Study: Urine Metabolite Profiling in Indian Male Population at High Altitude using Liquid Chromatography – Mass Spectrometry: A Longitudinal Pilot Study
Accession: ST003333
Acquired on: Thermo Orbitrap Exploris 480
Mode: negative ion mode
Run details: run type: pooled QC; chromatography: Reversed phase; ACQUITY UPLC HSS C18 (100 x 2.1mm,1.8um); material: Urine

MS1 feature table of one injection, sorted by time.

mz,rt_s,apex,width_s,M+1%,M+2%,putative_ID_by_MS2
324.0715,272,5.4e7,5,15,-,C14H14NO8-
261.0065,273,6.7e8,5,10,4,
523.0203,273,3.8e7,5,22,-,C18H19O14S2-
339.0643,273,2.2e7,6,15,-,
224.0557,274,4.8e7,5,11,-,C10H10NO5-
242.0120,274,3.5e7,6,-,-,C9H8NO5S-
561.1376,275,1.6e8,4,24,4,
274.0382,275,8.7e7,7,13,7,C10H12NO6S-
299.1239,276,4.3e8,4,13,1,C13H19N2O6-
230.9961,276,1.9e8,5,8,5,C8H7O6S-
473.1219,276,8.6e7,5,23,4,
181.0500,276,6.8e7,4,9,-,
187.0606,276,3.9e7,5,8,-,
143.0710,276,3.8e7,5,7,-,
531.1272,276,3.7e7,4,24,-,
599.2551,276,2.4e7,4,31,-,
121.0293,276,2.1e7,4,8,-,
246.0069,277,6.1e7,4,9,5,C8H8NO6S-
391.0262,277,1.9e7,5,12,-,
216.9805,278,4.9e7,6,7,6,
357.0815,278,2.3e7,6,16,-,
285.1446,279,1.0e8,4,14,-,C13H21N2O5-
204.0295,279,3.0e7,5,10,-,C10H6NO4-
305.0327,279,2.6e7,5,12,-,
222.0764,279,2.3e7,5,13,-,
231.9913,281,4.1e7,5,10,6,
178.0504,281,2.2e7,7,-,-,C9H8NO3-
153.0189,283,7.5e7,7,8,-,
270.0069,283,3.0e7,6,9,-,C10H8NO6S-
258.0432,283,2.2e7,5,11,-,
247.0274,284,2.6e7,7,11,5,
422.0571,284,2.0e7,5,17,7,
248.0589,285,8.2e8,5,10,5,C9H14NO5S-
128.0350,285,6.3e7,6,5,-,C5H6NO3-
162.0225,285,4.6e7,5,7,5,
748.1562,285,3.8e7,5,34,7,
249.0065,285,3.1e7,5,11,4,
175.0605,285,3.0e7,3,-,-,2-Isopropylmalic acid; C7H12O5 [M-H]-
119.0170,286,2.3e7,5,-,-,
230.9960,287,6.1e7,6,8,4,
189.0762,287,1.9e7,4,8,-,
175.0606,288,1.7e8,5,4,1,2-Isopropylmalic acid; C7H12O5 [M-H]-
261.0065,288,1.6e8,7,10,5,
230.0120,288,1.0e8,6,7,5,C8H8NO5S-
181.0500,288,4.5e7,5,11,-,
227.9964,288,3.6e7,8,9,6,C8H6NO5S-
137.0605,288,2.5e7,4,9,-,
319.1024,289,1.8e8,4,14,2,C13H19O9-
338.0871,289,4.0e7,5,15,-,C15H16NO8-
218.9961,290,7.2e8,9,8,5,C7H7O6S-
328.1503,290,4.9e7,4,17,-,C14H22N3O6-
548.1538,290,2.7e7,4,23,-,
299.1238,292,3.6e7,5,14,-,C13H19N2O6-
269.0657,292,2.8e7,5,13,-,Phenyl glucuronide; C12H14O7 [M-H]-
371.0969,292,2.2e7,5,17,-,
285.1446,293,1.1e8,4,14,-,C13H21N2O5-
178.0504,293,2.6e7,11,-,-,C9H8NO3-
411.1255,294,6.5e7,4,16,-,
326.0871,294,3.0e7,5,16,-,
531.0731,294,2.7e7,5,21,7,
623.1467,295,1.4e8,5,26,7,
681.1585,295,6.1e7,5,30,-,
723.2027,295,5.5e7,4,29,-,
485.0678,295,2.4e7,5,26,12,
600.1677,295,2.2e7,4,-,-,
311.0697,296,2.7e8,5,13,5,
182.0275,296,2.2e8,5,8,4,C8H8NO2S-
188.0347,296,7.7e7,6,11,-,C10H6NO3-
369.0814,296,6.5e7,6,21,-,
500.1117,296,3.8e7,4,22,-,
571.0680,297,3.6e7,4,26,5,
113.0606,297,1.9e7,5,-,-,
258.9909,298,1.6e8,6,10,5,C9H7O7S-
242.0484,298,3.6e7,7,11,-,
144.0451,298,2.5e7,5,15,-,
252.0869,301,2.7e7,5,-,-,
303.1439,301,2.5e7,6,14,-,
178.0442,301,2.2e7,6,-,-,
203.0013,302,9.5e8,5,8,4,C7H7O5S-
134.0608,302,2.6e8,7,8,-,C8H8NO-
347.0971,302,6.5e7,6,11,-,C14H19O10-
178.0503,303,4.1e9,7,10,1,C9H8NO3-
357.1079,303,1.5e8,5,18,3,C18H17N2O6-
375.1283,303,8.9e7,6,14,3,C16H23O10-
305.0326,304,2.9e8,5,11,4,
301.1283,304,4.4e7,5,15,-,
248.0953,304,3.9e7,4,-,-,
289.0378,304,2.2e7,4,-,-,
333.1181,305,1.2e8,5,16,-,C14H21O9-
308.0765,305,5.3e7,5,16,-,
230.9961,306,1.7e8,5,7,4,C8H7O6S-
243.0324,306,4.7e7,6,9,-,
341.0865,306,3.4e7,4,14,-,
247.0273,307,1.2e8,5,10,4,C9H11O6S-
379.0327,307,1.1e8,6,16,5,C13H15O11S-
134.0609,307,6.5e7,7,-,-,C8H8NO-
188.0922,307,6.1e7,4,-,-,
213.9973,307,5.9e7,3,-,-,
399.0918,307,2.6e7,5,20,-,
345.1542,307,2.1e7,5,14,-,
